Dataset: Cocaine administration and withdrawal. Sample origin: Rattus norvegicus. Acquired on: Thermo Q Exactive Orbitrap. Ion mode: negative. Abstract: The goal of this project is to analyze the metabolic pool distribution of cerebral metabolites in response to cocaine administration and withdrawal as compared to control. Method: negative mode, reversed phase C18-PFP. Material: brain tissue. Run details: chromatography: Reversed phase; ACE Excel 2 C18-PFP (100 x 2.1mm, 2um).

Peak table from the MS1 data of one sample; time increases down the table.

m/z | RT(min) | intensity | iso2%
356.0 | 0.68 | 1.3e4 | -
364.0 | 0.69 | 4.0e4 | -
231.1 | 0.69 | 3.3e4 | -
433.9 | 0.69 | 3.1e4 | -
103.0 | 0.69 | 3.0e4 | -
278.2 | 0.69 | 3.0e4 | -
542.7 | 0.69 | 2.8e4 | -
368.8 | 0.69 | 2.6e4 | -
370.9 | 0.69 | 2.5e4 | -
284.1 | 0.69 | 2.5e4 | -
328.4 | 0.69 | 2.4e4 | -
233.0 | 0.69 | 2.3e4 | -
452.9 | 0.69 | 2.2e4 | -
599.8 | 0.69 | 2.2e4 | -
645.0 | 0.69 | 2.2e4 | -
386.7 | 0.69 | 2.2e4 | -
857.6 | 0.69 | 2.0e4 | -
584.1 | 0.69 | 1.5e4 | -
746.7 | 0.69 | 1.0e4 | -
382.1 | 0.69 | 4.0e4 | -
340.0 | 0.69 | 3.7e4 | -
348.0 | 0.69 | 3.5e4 | -
321.1 | 0.69 | 3.1e4 | -
157.1 | 0.69 | 3.0e4 | -
116.1 | 0.69 | 2.7e4 | -
248.0 | 0.69 | 2.3e4 | -
277.1 | 0.69 | 2.1e4 | -
175.1 | 0.69 | 1.9e4 | -
250.2 | 0.69 | 1.9e4 | -
153.1 | 0.69 | 1.9e4 | -
262.2 | 0.69 | 1.7e4 | -
249.1 | 0.69 | 1.7e4 | -
568.1 | 0.69 | 1.1e4 | -
133.1 | 0.70 | 2.5e4 | -
264.1 | 0.70 | 2.3e4 | -
121.1 | 0.70 | 2.3e4 | -
417.0 | 0.70 | 1.9e4 | -
242.1 | 0.70 | 1.4e4 | -
259.1 | 0.70 | 1.0e4 | -
206.1 | 0.70 | 7.9e3 | -
720.9 | 0.71 | 2.3e4 | -
363.0 | 0.71 | 2.0e4 | -
257.1 | 0.71 | 1.5e4 | -
546.9 | 0.71 | 1.4e4 | -
211.1 | 0.71 | 1.4e4 | -
205.0 | 0.71 | 1.2e4 | -
536.6 | 0.71 | 6.4e3 | -
302.2 | 0.71 | 2.9e4 | -
714.7 | 0.71 | 2.8e4 | -
888.8 | 0.71 | 1.7e4 | -
552.8 | 0.71 | 1.6e4 | -
189.0 | 0.71 | 1.1e4 | -
219.3 | 0.71 | 9.3e3 | -
712.8 | 0.71 | 8.5e3 | -
97.1 | 0.71 | 8.5e3 | -
734.1 | 0.71 | 7.3e3 | -
503.8 | 0.72 | 2.3e4 | -
540.0 | 0.72 | 1.9e4 | -
524.2 | 0.72 | 9.3e3 | -
689.0 | 0.72 | 2.6e4 | -
843.5 | 0.72 | 2.4e4 | -
98.0 | 0.73 | 6.1e3 | -
530.8 | 0.74 | 1.2e4 | -
857.8 | 0.74 | 8.9e3 | -
292.1 | 0.74 | 7.1e3 | -
265.0 | 0.74 | 6.8e3 | -
494.1 | 0.74 | 5.6e3 | -
773.9 | 0.74 | 5.5e3 | -
533.2 | 0.74 | 5.5e3 | -
280.9 | 0.75 | 3.5e4 | -
355.1 | 0.75 | 2.9e4 | -
326.1 | 0.75 | 2.0e4 | -
323.1 | 0.75 | 2.0e4 | -
439.1 | 0.75 | 1.9e4 | -
291.1 | 0.75 | 1.5e4 | -
523.2 | 0.75 | 1.5e4 | -
721.1 | 0.75 | 1.4e4 | -
162.1 | 0.75 | 9.9e3 | -
696.1 | 0.75 | 7.8e3 | -
459.0 | 0.75 | 6.6e3 | -
311.2 | 0.75 | 6.2e3 | -
267.1 | 0.75 | 5.4e3 | -
293.1 | 0.75 | 5.3e3 | -
365.2 | 0.75 | 2.2e4 | -
697.2 | 0.75 | 2.1e4 | -
247.0 | 0.75 | 2.0e4 | -
561.3 | 0.75 | 1.3e4 | -
142.1 | 0.75 | 1.2e4 | -
612.0 | 0.75 | 1.1e4 | -
707.0 | 0.75 | 6.6e3 | -
786.1 | 0.75 | 6.5e3 | -
954.1 | 0.75 | 6.5e3 | -
456.3 | 0.75 | 5.9e3 | -
220.0 | 0.76 | 3.2e4 | -
394.0 | 0.76 | 1.7e4 | -
100.0 | 0.76 | 1.5e4 | -
423.3 | 0.76 | 1.1e4 | -
215.1 | 0.76 | 9.4e3 | -
188.1 | 0.76 | 7.5e3 | -
202.1 | 0.76 | 6.6e3 | -
